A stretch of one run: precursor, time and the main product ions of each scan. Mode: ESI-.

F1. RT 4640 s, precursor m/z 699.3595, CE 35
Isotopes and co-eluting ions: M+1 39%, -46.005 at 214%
{"peaks": [[242.227,0.10],[279.215,0.17],[381.008,0.12],[399.208,0.10],[418.185,0.16],[433.333,0.10],[445.936,0.11],[499.487,0.10],[605.413,0.12],[630.929,0.17],[635.358,0.37],[641.339,0.11],[653.233,1.00],[681.541,0.49]]}

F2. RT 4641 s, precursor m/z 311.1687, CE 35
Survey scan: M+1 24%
{"peaks": [[183.024,1.00],[183.978,0.10],[197.075,0.08],[198.027,0.04],[225.179,0.04],[226.106,0.05],[247.281,0.07],[267.201,0.07],[293.289,0.09]]}

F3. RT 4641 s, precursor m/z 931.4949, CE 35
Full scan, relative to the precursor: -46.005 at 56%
{"peaks": [[308.351,0.36],[485.470,0.34],[526.380,0.59],[593.698,0.21],[638.992,0.22],[680.875,0.79],[751.773,0.34],[803.509,0.22],[826.008,0.81],[844.609,1.00],[883.630,0.38],[885.733,0.22],[887.791,0.38],[913.124,0.71]]}

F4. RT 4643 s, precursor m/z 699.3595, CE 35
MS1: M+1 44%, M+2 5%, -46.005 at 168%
{"peaks": [[279.012,0.07],[293.112,0.08],[355.299,0.09],[371.254,0.06],[423.487,0.07],[441.239,0.07],[485.519,0.05],[528.402,0.09],[609.333,0.05],[616.368,0.13],[635.402,1.00],[653.031,0.91],[663.338,0.07],[681.240,0.11]]}

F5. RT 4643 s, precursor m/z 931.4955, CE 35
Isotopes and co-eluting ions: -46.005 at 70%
{"peaks": [[327.286,0.16],[401.452,0.15],[426.069,0.09],[545.315,0.29],[659.310,0.10],[680.126,0.07],[698.183,0.07],[763.773,0.12],[781.221,0.12],[827.490,0.54],[845.469,1.00],[871.588,0.14],[888.342,0.28],[914.527,0.93]]}

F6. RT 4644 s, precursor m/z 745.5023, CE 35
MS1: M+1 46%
{"peaks": [[255.245,0.75],[256.284,0.44],[279.282,1.00],[280.259,0.14],[415.449,0.10],[466.286,0.07],[484.217,0.11],[490.239,0.14],[508.267,0.18],[509.426,0.42],[510.478,0.12],[682.011,0.39],[686.537,0.11],[702.965,0.21]]}

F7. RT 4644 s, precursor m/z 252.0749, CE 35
{"peaks": [[97.031,0.26],[143.867,0.09],[162.025,0.11],[164.804,0.15],[165.886,0.14],[174.012,0.09],[181.122,0.09],[191.965,0.31],[194.162,0.33],[207.161,0.42],[208.127,1.00],[209.190,0.32],[223.093,0.70],[224.121,0.60]]}

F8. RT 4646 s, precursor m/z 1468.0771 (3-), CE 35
{"peaks": [[1295.556,0.17],[1310.103,0.08],[1428.356,0.15],[1432.397,0.16],[1436.894,0.08],[1438.228,1.00],[1442.921,0.31],[1446.928,0.31],[1452.827,0.11],[1828.963,0.04],[1943.290,0.05],[1944.084,0.07],[1965.542,0.09]]}

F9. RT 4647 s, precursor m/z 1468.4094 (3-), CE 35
{"peaks": [[1295.739,0.13],[1310.266,0.06],[1350.758,0.06],[1428.232,0.08],[1432.378,0.15],[1437.713,0.14],[1438.475,1.00],[1442.697,0.11],[1443.351,0.13],[1446.411,0.07],[1447.216,0.32],[1452.865,0.10],[1944.027,0.13],[1965.665,0.08]]}

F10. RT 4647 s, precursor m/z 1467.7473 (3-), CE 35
{"peaks": [[1295.412,0.18],[1310.180,0.05],[1362.243,0.06],[1422.076,0.07],[1428.114,0.14],[1432.019,0.16],[1432.810,0.06],[1436.880,0.07],[1438.106,1.00],[1442.815,0.28],[1446.937,0.34],[1452.888,0.12],[1943.391,0.17],[1965.512,0.15]]}

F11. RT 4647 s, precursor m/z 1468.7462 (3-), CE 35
{"peaks": [[1296.038,0.12],[1310.537,0.07],[1428.768,0.09],[1432.669,0.15],[1437.320,0.07],[1438.645,1.00],[1443.339,0.22],[1447.118,0.18],[1447.750,0.16],[1453.219,0.13],[1829.635,0.05],[1944.584,0.07],[1965.710,0.07],[1966.479,0.08]]}

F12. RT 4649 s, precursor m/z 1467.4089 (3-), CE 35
{"peaks": [[1295.484,0.17],[1310.062,0.07],[1428.198,0.11],[1432.324,0.14],[1436.948,0.08],[1438.221,1.00],[1441.161,0.05],[1442.969,0.26],[1446.907,0.28],[1452.895,0.09],[1943.629,0.11],[1965.345,0.06],[1966.141,0.06]]}

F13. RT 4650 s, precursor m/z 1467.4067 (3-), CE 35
{"peaks": [[1295.666,0.15],[1310.257,0.10],[1428.433,0.12],[1432.506,0.17],[1437.331,0.09],[1438.386,1.00],[1443.141,0.25],[1446.816,0.19],[1447.500,0.12],[1452.758,0.07],[1943.632,0.08],[1944.321,0.05],[1965.695,0.08]]}

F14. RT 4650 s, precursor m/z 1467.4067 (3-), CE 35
{"peaks": [[1295.311,0.17],[1310.061,0.10],[1409.749,0.04],[1428.055,0.13],[1432.235,0.18],[1436.704,0.07],[1438.035,1.00],[1442.666,0.30],[1446.931,0.36],[1452.802,0.06],[1828.810,0.06],[1943.279,0.09],[1943.888,0.06],[1965.528,0.17]]}

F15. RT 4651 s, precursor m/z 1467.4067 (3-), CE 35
{"peaks": [[1295.903,0.13],[1310.345,0.07],[1428.606,0.11],[1432.760,0.14],[1437.327,0.06],[1438.047,0.05],[1438.660,1.00],[1443.272,0.25],[1447.410,0.28],[1453.072,0.09],[1944.082,0.09],[1966.439,0.09]]}

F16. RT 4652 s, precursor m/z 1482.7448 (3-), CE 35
{"peaks": [[1050.614,0.25],[1104.266,0.51],[1151.159,0.25],[1195.835,0.28],[1444.123,0.34],[1453.127,1.00],[1458.151,0.16],[1460.967,0.14],[1464.097,0.38],[1553.921,0.21],[1957.822,0.28]]}

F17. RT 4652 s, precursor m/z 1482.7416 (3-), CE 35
{"peaks": [[642.528,0.24],[1121.819,0.49],[1309.298,0.17],[1321.494,0.49],[1407.675,0.47],[1440.473,0.24],[1444.337,1.00],[1448.313,0.17],[1454.130,0.77],[1465.368,0.19],[1723.967,0.43],[1912.126,0.55],[1920.689,0.24],[1986.741,0.28]]}

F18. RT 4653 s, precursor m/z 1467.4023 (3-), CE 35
{"peaks": [[1296.484,0.12],[1310.963,0.09],[1429.069,0.11],[1433.254,0.16],[1437.786,0.08],[1439.105,1.00],[1441.834,0.05],[1443.765,0.28],[1447.826,0.36],[1453.680,0.11],[1944.993,0.10],[1966.933,0.11]]}

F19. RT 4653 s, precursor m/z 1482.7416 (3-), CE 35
{"peaks": [[674.228,0.88],[771.371,0.44],[1305.803,0.62],[1324.601,1.00],[1336.375,0.56],[1353.206,0.29],[1365.097,0.34],[1439.580,0.52],[1447.356,0.65],[1487.082,0.31]]}

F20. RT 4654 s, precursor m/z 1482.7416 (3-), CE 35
{"peaks": [[1151.922,0.56],[1263.682,0.71],[1395.114,0.27],[1424.220,0.45],[1432.465,1.00],[1446.450,0.80],[1447.548,0.72],[1453.940,0.28],[1456.348,0.52],[1462.066,0.34],[1463.293,0.59],[1966.620,0.45],[1981.498,0.58],[1989.049,0.43]]}

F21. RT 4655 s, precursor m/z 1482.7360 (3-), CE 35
{"peaks": [[1151.412,0.89],[1239.820,0.19],[1311.283,0.34],[1315.587,0.32],[1326.064,0.35],[1336.027,0.15],[1425.266,0.57],[1447.889,0.41],[1454.002,0.91],[1462.142,1.00],[1488.833,0.10]]}

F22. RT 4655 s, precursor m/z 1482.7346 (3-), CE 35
{"peaks": [[489.084,0.08],[862.406,0.06],[1080.234,0.17],[1319.807,0.29],[1320.683,0.07],[1453.660,1.00],[1594.779,0.09],[1873.849,0.11],[1965.493,0.17],[1966.684,0.28],[1985.792,0.13],[1987.472,0.24]]}

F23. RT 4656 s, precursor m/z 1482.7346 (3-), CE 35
{"peaks": [[1050.614,0.33],[1142.699,0.12],[1288.475,0.23],[1362.752,0.26],[1409.110,0.24],[1436.021,0.50],[1436.966,0.34],[1453.108,0.15],[1457.703,1.00],[1586.145,0.33]]}

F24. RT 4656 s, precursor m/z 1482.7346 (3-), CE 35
{"peaks": [[1130.083,0.23],[1180.948,0.26],[1250.737,0.32],[1299.395,0.79],[1381.162,0.47],[1426.252,0.19],[1437.522,0.33],[1448.232,1.00],[1454.410,0.57],[1458.481,0.27],[1462.893,0.20],[1586.567,0.26],[1824.294,0.38],[1989.636,0.42]]}

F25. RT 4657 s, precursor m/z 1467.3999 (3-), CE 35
{"peaks": [[1296.379,0.13],[1310.873,0.10],[1351.644,0.07],[1429.053,0.11],[1432.972,0.14],[1437.942,0.11],[1439.038,1.00],[1443.630,0.26],[1447.812,0.31],[1453.703,0.13],[1830.127,0.05],[1944.591,0.12],[1966.351,0.08],[1967.193,0.06]]}

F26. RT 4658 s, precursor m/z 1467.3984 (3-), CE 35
{"peaks": [[1220.416,0.15],[1285.238,0.28],[1309.966,0.81],[1320.088,0.52],[1337.713,0.22],[1350.306,0.29],[1432.603,0.31],[1435.963,0.27],[1437.852,0.42],[1442.629,0.75],[1446.555,1.00],[1949.522,0.14],[1964.063,0.42],[1965.193,0.45]]}

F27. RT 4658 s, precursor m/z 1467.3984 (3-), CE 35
{"peaks": [[1296.682,0.12],[1311.251,0.08],[1351.819,0.05],[1429.461,0.12],[1433.496,0.12],[1438.201,0.09],[1439.426,1.00],[1444.167,0.27],[1448.275,0.26],[1454.084,0.11],[1945.416,0.11],[1966.758,0.04],[1967.643,0.10]]}

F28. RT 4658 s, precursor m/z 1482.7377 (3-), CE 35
{"peaks": [[924.464,0.23],[1130.549,0.26],[1295.245,0.41],[1309.700,0.23],[1312.542,0.33],[1448.433,0.48],[1453.228,0.23],[1454.567,1.00],[1528.552,0.25],[1831.932,0.25],[1885.139,0.27],[1953.232,0.22],[1968.316,0.23],[1990.441,0.30]]}

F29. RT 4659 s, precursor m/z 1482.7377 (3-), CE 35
{"peaks": [[1357.411,0.13],[1439.426,0.35],[1442.639,1.00],[1443.241,0.07],[1448.249,0.32],[1452.563,0.91],[1455.781,0.15],[1674.230,0.14],[1965.909,0.21],[1986.244,0.27],[1987.413,0.27]]}

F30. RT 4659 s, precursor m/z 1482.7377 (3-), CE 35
{"peaks": [[1305.755,0.16],[1312.300,0.17],[1327.024,0.21],[1402.403,0.16],[1444.982,0.18],[1454.588,0.70],[1459.941,1.00],[1463.664,0.15],[1587.273,0.14],[1881.537,0.16],[1956.584,0.45],[1964.953,0.23],[1966.627,0.53],[1990.439,0.25]]}

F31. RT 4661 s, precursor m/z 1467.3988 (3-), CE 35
{"peaks": [[712.503,0.22],[1037.436,0.45],[1240.948,0.49],[1309.927,1.00],[1392.627,0.34],[1419.474,0.23],[1435.396,0.33],[1437.875,0.82],[1442.793,0.86],[1446.651,0.32],[1447.265,0.59],[1450.518,0.35],[1851.165,0.28],[1943.210,0.80]]}

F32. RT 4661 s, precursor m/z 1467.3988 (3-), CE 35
{"peaks": [[1296.593,0.17],[1311.378,0.08],[1429.479,0.14],[1433.527,0.15],[1438.233,0.10],[1439.496,1.00],[1444.164,0.23],[1448.220,0.34],[1454.040,0.10],[1945.116,0.10],[1945.992,0.05],[1967.571,0.12]]}

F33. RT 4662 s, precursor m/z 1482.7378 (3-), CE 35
{"peaks": [[1058.292,0.37],[1255.353,0.31],[1312.114,0.46],[1375.594,0.52],[1440.910,0.42],[1454.125,0.88],[1454.739,1.00],[1458.298,0.52],[1459.688,0.72],[1842.386,0.41],[1943.861,0.48],[1968.302,0.75],[1981.094,0.37],[1990.693,0.39]]}

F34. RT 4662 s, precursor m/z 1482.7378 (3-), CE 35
{"peaks": [[751.457,0.49],[1150.822,0.76],[1153.877,0.30],[1322.296,0.28],[1433.153,0.96],[1446.722,0.58],[1452.153,0.69],[1453.145,0.71],[1455.136,0.55],[1457.408,0.49],[1606.228,0.70],[1808.737,1.00],[1944.751,0.23],[1968.446,0.74]]}

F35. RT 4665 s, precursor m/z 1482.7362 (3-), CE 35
{"peaks": [[1309.924,0.52],[1326.886,0.25],[1439.372,0.20],[1448.715,0.71],[1454.787,1.00],[1455.623,0.24],[1457.322,0.36],[1462.403,0.22],[1463.128,0.41],[1838.937,0.17],[1943.826,0.38],[1965.971,0.18],[1968.361,0.22],[1981.701,0.28]]}

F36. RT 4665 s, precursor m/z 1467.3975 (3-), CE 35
{"peaks": [[1296.688,0.12],[1311.396,0.08],[1352.274,0.05],[1429.627,0.11],[1433.775,0.15],[1438.217,0.05],[1439.647,1.00],[1444.333,0.28],[1448.320,0.26],[1449.084,0.04],[1454.148,0.16],[1831.169,0.04],[1945.738,0.09],[1967.703,0.09]]}

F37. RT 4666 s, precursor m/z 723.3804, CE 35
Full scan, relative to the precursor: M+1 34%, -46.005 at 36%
{"peaks": [[397.251,0.23],[676.648,0.09],[677.264,1.00],[679.091,0.05]]}

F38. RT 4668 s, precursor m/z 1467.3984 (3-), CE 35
{"peaks": [[1296.746,0.14],[1311.289,0.09],[1423.839,0.04],[1429.634,0.12],[1433.888,0.14],[1438.472,0.09],[1439.695,1.00],[1444.290,0.26],[1448.103,0.19],[1448.711,0.21],[1454.284,0.11],[1945.769,0.10],[1967.207,0.05],[1967.914,0.08]]}

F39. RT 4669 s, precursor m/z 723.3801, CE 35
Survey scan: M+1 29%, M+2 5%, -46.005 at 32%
{"peaks": [[397.149,0.10],[677.183,1.00]]}

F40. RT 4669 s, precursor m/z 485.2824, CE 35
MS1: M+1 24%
{"peaks": [[255.275,0.09],[256.219,0.18],[280.166,0.46],[281.286,0.06],[413.328,0.06],[421.411,0.47],[422.485,0.11],[427.426,0.07],[428.299,0.20],[429.302,0.32],[430.247,0.07],[469.334,1.00],[470.341,0.59],[471.408,0.07]]}

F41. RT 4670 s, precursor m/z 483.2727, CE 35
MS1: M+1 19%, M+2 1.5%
{"peaks": [[153.015,0.11],[227.034,0.07],[255.251,1.00]]}

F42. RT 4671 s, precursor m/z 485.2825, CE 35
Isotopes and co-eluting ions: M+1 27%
{"peaks": [[255.242,0.06],[256.262,0.16],[280.155,0.47],[413.314,0.08],[421.399,0.52],[422.438,0.09],[427.193,0.07],[428.270,0.27],[429.249,0.38],[430.290,0.07],[455.248,0.05],[469.304,1.00],[470.270,0.60],[471.408,0.07]]}

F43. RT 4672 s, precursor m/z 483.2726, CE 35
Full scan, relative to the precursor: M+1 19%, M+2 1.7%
{"peaks": [[153.043,0.11],[227.087,0.06],[255.265,1.00]]}

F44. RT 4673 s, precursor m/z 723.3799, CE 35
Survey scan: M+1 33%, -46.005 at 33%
{"peaks": [[393.092,0.04],[572.548,0.05],[677.208,0.25],[678.172,1.00],[680.298,0.07]]}

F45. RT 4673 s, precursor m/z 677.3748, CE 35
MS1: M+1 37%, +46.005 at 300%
{"peaks": [[235.114,0.06],[287.075,0.06],[305.252,0.04],[397.229,1.00],[415.147,0.37]]}

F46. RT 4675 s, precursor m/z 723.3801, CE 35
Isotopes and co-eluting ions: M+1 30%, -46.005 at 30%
{"peaks": [[397.075,0.08],[677.251,0.24],[678.181,1.00]]}

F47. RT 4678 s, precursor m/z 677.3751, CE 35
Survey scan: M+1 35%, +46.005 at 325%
{"peaks": [[235.126,0.09],[287.147,0.05],[397.164,1.00],[398.284,0.81],[415.275,0.35],[416.229,0.19]]}

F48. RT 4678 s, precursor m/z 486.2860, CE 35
{"peaks": [[280.171,0.41],[281.233,0.20],[413.406,0.05],[414.366,0.04],[421.385,0.24],[422.399,0.37],[427.348,0.05],[428.328,0.18],[429.228,0.38],[430.354,0.26],[469.285,0.60],[470.287,1.00],[471.311,0.41],[472.412,0.04]]}

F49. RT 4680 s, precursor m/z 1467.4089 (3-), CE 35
{"peaks": [[1295.407,0.15],[1310.180,0.09],[1350.891,0.05],[1428.326,0.14],[1431.953,0.09],[1432.686,0.07],[1436.897,0.08],[1438.228,1.00],[1441.148,0.05],[1442.770,0.28],[1446.911,0.34],[1452.683,0.09],[1943.560,0.10],[1965.701,0.10]]}

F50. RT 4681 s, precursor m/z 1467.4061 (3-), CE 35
{"peaks": [[1295.912,0.07],[1310.345,0.09],[1351.011,0.05],[1428.540,0.10],[1432.419,0.15],[1436.990,0.06],[1438.430,1.00],[1443.180,0.20],[1446.588,0.08],[1447.274,0.26],[1452.961,0.10],[1944.159,0.09],[1965.594,0.08],[1966.484,0.07]]}

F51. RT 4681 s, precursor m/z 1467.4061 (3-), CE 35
{"peaks": [[1295.319,0.13],[1309.942,0.07],[1350.605,0.07],[1422.223,0.06],[1428.076,0.10],[1432.012,0.10],[1436.873,0.07],[1438.035,1.00],[1442.871,0.23],[1446.859,0.36],[1452.755,0.08],[1943.405,0.10],[1965.301,0.08]]}

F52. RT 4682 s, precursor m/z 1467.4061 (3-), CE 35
{"peaks": [[1295.723,0.14],[1296.406,0.05],[1310.271,0.06],[1351.362,0.05],[1428.475,0.09],[1432.548,0.08],[1433.156,0.06],[1437.863,0.17],[1438.665,1.00],[1443.348,0.32],[1447.383,0.35],[1453.064,0.14],[1944.075,0.11],[1966.094,0.13]]}

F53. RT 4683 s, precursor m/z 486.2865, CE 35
{"peaks": [[280.146,0.34],[281.146,0.23],[414.331,0.07],[421.476,0.23],[422.392,0.38],[423.446,0.05],[428.393,0.18],[429.337,0.38],[430.299,0.23],[469.372,0.47],[470.312,1.00],[471.305,0.52]]}

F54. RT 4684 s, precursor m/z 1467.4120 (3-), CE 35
{"peaks": [[1295.629,0.12],[1310.183,0.06],[1350.932,0.05],[1422.516,0.04],[1428.276,0.13],[1432.372,0.19],[1438.241,1.00],[1442.910,0.27],[1446.889,0.25],[1452.720,0.07],[1943.585,0.10],[1965.544,0.08],[1966.275,0.04]]}

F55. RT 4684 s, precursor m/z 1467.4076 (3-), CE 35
{"peaks": [[1295.729,0.15],[1310.173,0.05],[1351.023,0.06],[1428.402,0.10],[1432.522,0.19],[1437.411,0.11],[1438.492,1.00],[1443.074,0.26],[1447.183,0.32],[1452.957,0.13],[1829.331,0.05],[1943.630,0.08],[1965.636,0.07],[1966.282,0.04]]}

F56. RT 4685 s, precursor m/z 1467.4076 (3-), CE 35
{"peaks": [[1295.363,0.16],[1310.125,0.05],[1428.168,0.20],[1432.188,0.19],[1436.722,0.09],[1438.070,1.00],[1440.868,0.05],[1442.730,0.29],[1446.902,0.44],[1452.815,0.10],[1828.934,0.04],[1943.467,0.11]]}

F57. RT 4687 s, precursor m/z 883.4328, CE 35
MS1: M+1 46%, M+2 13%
{"peaks": [[249.308,0.22],[397.247,0.32],[415.214,0.65],[527.258,0.19],[529.278,0.41],[633.512,0.18],[651.357,1.00],[715.156,0.16],[778.894,0.25],[823.367,0.37],[837.521,0.13],[839.428,0.14],[855.277,0.36],[865.058,0.39]]}

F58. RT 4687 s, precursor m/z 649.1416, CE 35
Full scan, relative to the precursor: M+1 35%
{"peaks": [[605.227,1.00],[617.454,0.04],[631.476,0.04]]}

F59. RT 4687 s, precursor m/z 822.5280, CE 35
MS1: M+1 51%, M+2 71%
{"peaks": [[762.354,1.00]]}

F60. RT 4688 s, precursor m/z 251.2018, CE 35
{"peaks": [[83.004,0.08],[137.121,0.10],[161.043,0.08],[167.216,0.18],[178.082,0.11],[206.977,0.99],[207.999,0.75],[208.785,0.13],[215.253,0.23],[221.182,0.09],[222.146,0.29],[223.158,1.00],[231.161,0.23],[235.047,0.11]]}

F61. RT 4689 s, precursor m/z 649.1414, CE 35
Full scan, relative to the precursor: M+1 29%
{"peaks": [[387.445,0.04],[605.268,1.00],[631.444,0.07]]}

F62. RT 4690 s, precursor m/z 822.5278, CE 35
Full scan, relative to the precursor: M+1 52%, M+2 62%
{"peaks": [[762.380,1.00]]}

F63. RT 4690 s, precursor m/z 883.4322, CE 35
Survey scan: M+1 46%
{"peaks": [[293.228,0.39],[383.006,0.15],[529.158,0.40],[553.274,0.16],[630.719,0.14],[651.337,1.00],[682.842,0.16],[761.634,0.17],[765.590,0.76],[779.596,0.43],[797.415,0.16],[823.369,0.55],[825.388,0.18],[865.490,0.15]]}

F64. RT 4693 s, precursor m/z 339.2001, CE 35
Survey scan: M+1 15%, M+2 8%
{"peaks": [[169.929,0.08],[183.057,1.00],[184.009,0.09],[197.093,0.07],[275.285,0.07],[295.237,0.06],[321.207,0.15]]}

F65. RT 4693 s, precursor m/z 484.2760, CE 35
{"peaks": [[153.032,0.07],[227.016,0.04],[255.323,0.43],[256.264,0.17],[280.117,0.40],[413.264,0.06],[421.376,0.47],[427.248,0.06],[428.258,0.26],[429.356,0.34],[455.336,0.07],[469.334,1.00],[470.386,0.36]]}

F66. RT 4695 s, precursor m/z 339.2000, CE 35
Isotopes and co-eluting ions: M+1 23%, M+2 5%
{"peaks": [[170.031,0.07],[182.996,1.00],[184.001,0.08],[197.046,0.06],[275.315,0.07],[295.178,0.08],[321.203,0.18]]}

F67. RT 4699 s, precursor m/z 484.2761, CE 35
{"peaks": [[152.973,0.07],[255.262,0.42],[280.230,0.41],[386.283,0.05],[413.352,0.05],[421.345,0.43],[427.464,0.09],[428.249,0.23],[429.257,0.31],[455.214,0.06],[469.302,1.00],[470.402,0.38]]}

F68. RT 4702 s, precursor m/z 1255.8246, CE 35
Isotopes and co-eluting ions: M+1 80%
{"peaks": [[476.204,1.00],[563.157,0.16],[605.224,0.77],[649.150,0.19],[668.331,0.33],[784.333,0.42],[1106.083,0.10],[1182.454,0.27],[1210.919,0.39],[1225.647,0.54],[1237.863,0.14]]}

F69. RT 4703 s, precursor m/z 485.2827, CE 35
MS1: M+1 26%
{"peaks": [[255.289,0.06],[256.250,0.11],[280.130,0.45],[413.293,0.05],[421.419,0.44],[422.488,0.07],[427.423,0.05],[428.339,0.23],[429.328,0.28],[430.364,0.05],[455.290,0.06],[469.301,1.00],[470.350,0.55],[471.289,0.07]]}

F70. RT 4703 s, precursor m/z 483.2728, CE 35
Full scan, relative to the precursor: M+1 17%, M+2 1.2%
{"peaks": [[152.921,0.11],[227.056,0.08],[255.227,1.00]]}

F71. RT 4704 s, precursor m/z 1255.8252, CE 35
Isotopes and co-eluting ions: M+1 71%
{"peaks": [[476.373,0.56],[859.630,0.97],[1081.384,0.52],[1106.087,1.00],[1235.918,0.68]]}

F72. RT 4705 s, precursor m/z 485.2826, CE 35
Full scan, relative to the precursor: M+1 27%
{"peaks": [[255.259,0.06],[256.285,0.12],[280.152,0.44],[413.312,0.06],[421.382,0.45],[422.482,0.09],[427.261,0.05],[428.440,0.29],[429.342,0.27],[430.347,0.05],[455.342,0.06],[469.322,1.00],[470.357,0.56],[471.359,0.07]]}

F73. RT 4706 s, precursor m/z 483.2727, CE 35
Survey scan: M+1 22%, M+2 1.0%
{"peaks": [[153.033,0.12],[227.053,0.06],[255.261,1.00]]}

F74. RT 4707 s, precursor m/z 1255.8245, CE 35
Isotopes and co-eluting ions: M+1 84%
{"peaks": [[476.253,0.21],[477.414,0.27],[563.330,0.19],[700.247,0.30],[779.191,1.00],[926.245,0.17],[1107.067,0.18],[1169.808,0.26]]}

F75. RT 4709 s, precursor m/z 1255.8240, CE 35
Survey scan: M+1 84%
{"peaks": [[476.380,0.38],[605.295,0.31],[606.316,0.48],[738.138,0.58],[890.010,1.00],[997.764,0.54],[1172.006,0.66]]}

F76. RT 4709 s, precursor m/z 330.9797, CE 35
{"peaks": [[180.915,0.05],[287.152,0.05],[313.266,1.00],[313.997,0.06]]}

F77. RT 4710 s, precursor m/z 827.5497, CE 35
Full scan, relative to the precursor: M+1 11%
{"peaks": [[550.302,0.04],[762.782,0.17],[765.329,0.06],[766.516,0.35],[767.482,1.00],[783.048,0.12],[809.668,0.04]]}

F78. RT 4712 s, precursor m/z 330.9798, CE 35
{"peaks": [[180.953,0.06],[284.056,0.04],[286.127,0.05],[287.034,0.13],[312.360,0.17],[313.318,1.00]]}

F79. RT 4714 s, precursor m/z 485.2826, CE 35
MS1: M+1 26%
{"peaks": [[280.131,0.38],[281.236,0.20],[414.284,0.06],[421.385,0.21],[422.479,0.42],[423.427,0.06],[428.397,0.19],[429.328,0.34],[430.377,0.28],[456.475,0.05],[469.512,0.42],[470.353,1.00],[471.307,0.49],[485.281,0.11]]}

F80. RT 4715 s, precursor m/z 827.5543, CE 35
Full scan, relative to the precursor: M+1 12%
{"peaks": [[485.383,0.06],[763.024,0.09],[766.696,0.43],[767.530,1.00],[781.321,0.04],[782.842,0.06],[809.517,0.05]]}

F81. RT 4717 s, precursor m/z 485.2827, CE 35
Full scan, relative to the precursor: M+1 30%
{"peaks": [[280.189,0.31],[281.165,0.23],[414.340,0.06],[421.332,0.10],[422.472,0.45],[428.343,0.11],[429.259,0.30],[430.322,0.29],[456.380,0.06],[468.508,0.08],[469.299,0.23],[470.329,1.00],[471.322,0.54],[472.260,0.06]]}

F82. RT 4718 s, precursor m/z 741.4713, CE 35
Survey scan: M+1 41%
{"peaks": [[277.283,0.17],[413.194,0.04],[483.312,0.09],[505.344,1.00]]}

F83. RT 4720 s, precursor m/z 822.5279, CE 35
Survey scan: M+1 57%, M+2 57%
{"peaks": [[762.331,1.00]]}

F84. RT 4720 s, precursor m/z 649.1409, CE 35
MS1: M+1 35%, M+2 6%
{"peaks": [[535.364,0.04],[543.537,0.05],[603.199,0.06],[605.138,1.00]]}

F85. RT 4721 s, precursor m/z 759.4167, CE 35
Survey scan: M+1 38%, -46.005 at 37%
{"peaks": [[307.147,0.21],[397.162,0.20],[556.474,0.28],[605.180,0.19],[669.205,0.35],[674.809,0.39],[694.887,0.48],[712.674,0.32],[713.373,0.39],[713.989,0.46],[715.007,1.00],[721.657,0.29],[729.149,0.31],[741.390,0.47]]}

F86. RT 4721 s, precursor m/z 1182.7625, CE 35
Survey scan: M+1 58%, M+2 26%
{"peaks": [[712.168,0.22],[976.643,0.38],[1138.677,1.00],[1164.061,0.27]]}

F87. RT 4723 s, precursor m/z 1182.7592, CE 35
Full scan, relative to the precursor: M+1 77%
{"peaks": [[1086.577,1.00],[1136.473,0.81]]}

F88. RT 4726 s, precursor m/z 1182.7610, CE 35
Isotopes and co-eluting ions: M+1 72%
{"peaks": [[783.452,0.78],[877.019,0.20],[987.897,0.48],[1019.867,0.37],[1031.867,0.23],[1063.613,0.35],[1092.884,0.41],[1094.127,1.00],[1165.524,0.37]]}

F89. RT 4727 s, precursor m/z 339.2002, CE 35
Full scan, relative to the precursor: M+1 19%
{"peaks": [[170.049,0.04],[182.948,1.00],[184.108,0.11],[197.092,0.07],[203.245,0.05],[239.192,0.04],[275.235,0.05],[295.253,0.06],[321.343,0.19],[324.278,0.06]]}

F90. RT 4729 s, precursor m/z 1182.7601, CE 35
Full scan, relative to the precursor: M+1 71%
{"peaks": [[705.977,0.78],[1092.211,1.00],[1136.083,0.92]]}

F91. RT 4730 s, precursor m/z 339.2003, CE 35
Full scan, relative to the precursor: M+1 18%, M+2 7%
{"peaks": [[170.108,0.06],[183.050,1.00],[184.102,0.10],[189.048,0.07],[197.046,0.05],[203.160,0.08],[239.143,0.07],[295.135,0.05],[321.208,0.20],[324.357,0.10]]}

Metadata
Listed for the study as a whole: Petroselinum crispum, blank sample
Mass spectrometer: LTQ-FT (Thermo Fisher Scientific)
Run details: cultivar: Paramount; tissue: shoot; organism: Petroselinum crispum; treatment: greenhouse grown, 34S labeled
Title: LC-MS analysis of parsley
